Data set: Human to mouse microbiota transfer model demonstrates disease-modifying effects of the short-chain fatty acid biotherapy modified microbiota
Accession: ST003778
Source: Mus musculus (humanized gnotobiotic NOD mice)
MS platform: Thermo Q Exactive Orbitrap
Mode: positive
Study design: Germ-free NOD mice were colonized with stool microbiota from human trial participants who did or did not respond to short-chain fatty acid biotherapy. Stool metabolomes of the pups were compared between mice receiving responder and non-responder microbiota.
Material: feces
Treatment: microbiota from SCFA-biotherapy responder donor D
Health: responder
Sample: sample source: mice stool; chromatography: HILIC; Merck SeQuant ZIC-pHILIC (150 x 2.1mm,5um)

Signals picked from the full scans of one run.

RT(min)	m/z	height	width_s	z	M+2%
13.53	189.124	3.8e6	17	-	-
13.53	360.166	1.8e6	34	-	-
13.53	308.121	1.8e6	14	-	-
13.53	143.082	1.3e6	13	-	-
13.53	358.161	1.0e6	22	-	-
13.54	228.098	4.4e6	18	1	-
13.54	325.176	2.4e6	16	-	-
13.54	307.100	1.4e6	30	-	-
13.54	202.119	1.2e6	22	-	-
13.56	397.245	1.7e6	26	-	-
13.56	407.166	1.6e6	28	-	-
13.56	211.059	1.4e6	37	-	-
13.57	296.161	4.0e6	14	-	-
13.57	443.274	2.4e6	39	-	-
13.57	441.236	1.4e6	19	-	-
13.59	254.078	3.6e6	31	-	-
13.59	364.199	3.5e6	17	-	-
13.62	217.069	1.7e6	17	-	-
13.62	95.060	1.6e6	9	-	-
13.62	363.188	1.1e6	20	-	-
13.63	118.087	3.3e6	16	-	-
13.63	122.024	1.4e6	31	-	-
13.63	326.129	9.6e5	14	-	-
13.65	252.145	1.4e6	17	-	-
13.65	231.135	1.4e6	16	-	-
13.65	341.184	1.3e6	21	-	-
13.65	335.162	1.3e6	14	-	-
13.65	326.172	1.3e6	15	-	-
13.65	168.105	1.2e6	8	-	-
13.65	112.040	1.1e6	33	-	-
13.66	164.092	4.3e6	23	-	-
13.66	243.146	2.9e6	28	-	-
13.66	343.169	2.2e6	19	-	-
13.66	212.042	2.1e6	21	-	-
13.66	162.600	1.2e6	9	-	-
13.68	248.125	3.5e6	17	-	-
13.68	360.071	2.3e6	23	-	-
13.68	353.146	1.1e6	18	-	-
13.71	135.056	1.9e6	35	-	-
13.72	210.040	1.7e6	14	-	-
